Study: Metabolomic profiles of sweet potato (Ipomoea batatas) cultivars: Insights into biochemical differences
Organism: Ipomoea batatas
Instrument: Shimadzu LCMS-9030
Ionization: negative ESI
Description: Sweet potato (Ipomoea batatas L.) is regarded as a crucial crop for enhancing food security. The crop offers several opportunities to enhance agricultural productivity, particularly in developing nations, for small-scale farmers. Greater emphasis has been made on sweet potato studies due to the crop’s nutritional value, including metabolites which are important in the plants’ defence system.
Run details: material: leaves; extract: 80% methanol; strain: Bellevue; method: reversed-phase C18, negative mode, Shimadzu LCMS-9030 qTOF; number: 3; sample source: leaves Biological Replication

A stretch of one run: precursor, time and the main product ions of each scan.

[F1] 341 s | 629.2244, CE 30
629.2280 / 100, 468.1761 / 79, 313.1207 / 53

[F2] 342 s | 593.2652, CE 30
593.2699 / 100, 225.0083 / 40, 320.0445 / 8

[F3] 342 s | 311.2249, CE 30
171.0995 / 100

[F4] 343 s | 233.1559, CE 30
233.1543 / 100

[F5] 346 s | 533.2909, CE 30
347.2620 / 100, 365.2733 / 11

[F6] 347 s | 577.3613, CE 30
489.3472 / 100

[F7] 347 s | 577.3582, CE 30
471.3383 / 100, 236.1737 / 39

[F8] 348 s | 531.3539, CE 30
117.9053 / 100, 439.0701 / 75

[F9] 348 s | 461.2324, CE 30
275.2032 / 100

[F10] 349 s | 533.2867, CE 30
347.2589 / 100, 365.2684 / 25

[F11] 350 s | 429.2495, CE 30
292.9951 / 100

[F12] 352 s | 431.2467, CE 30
145.0300 / 100

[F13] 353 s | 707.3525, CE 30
397.1348 / 100, 263.2012 / 45, 415.1472 / 40

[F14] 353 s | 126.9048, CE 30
126.9056 / 100

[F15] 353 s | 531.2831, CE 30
249.1848 / 100

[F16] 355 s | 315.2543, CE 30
315.2578 / 100, 215.9247 / 66, 183.0055 / 60, 234.4626 / 32

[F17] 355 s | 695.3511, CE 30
397.1347 / 100, 251.2016 / 45

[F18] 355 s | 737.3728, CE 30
693.3895 / 100

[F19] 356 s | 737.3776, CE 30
693.3883 / 100, 161.0250 / 32, 683.3666 / 10, 697.3458 / 9, 141.9848 / 9

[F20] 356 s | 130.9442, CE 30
100.9327 / 100

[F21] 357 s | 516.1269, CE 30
173.0451 / 100, 180.0393 / 76, 191.0552 / 43, 192.0594 / 34, 135.0483 / 28

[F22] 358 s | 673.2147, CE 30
673.2191 / 100

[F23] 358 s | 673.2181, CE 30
673.2194 / 100, 496.1668 / 9

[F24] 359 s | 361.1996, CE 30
293.2155 / 100, 226.2325 / 76

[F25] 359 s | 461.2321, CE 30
293.2097 / 100, 275.2030 / 78

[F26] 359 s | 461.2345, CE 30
293.2140 / 100

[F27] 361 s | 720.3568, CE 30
397.1386 / 100, 398.1448 / 59, 398.1328 / 32

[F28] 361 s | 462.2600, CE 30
462.2615 / 100, 430.2312 / 96, 135.0419 / 93, 179.0345 / 93, 381.8178 / 32

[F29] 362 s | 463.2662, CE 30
463.2691 / 100, 175.0436 / 70, 163.4324 / 32

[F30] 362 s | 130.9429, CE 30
100.9345 / 100
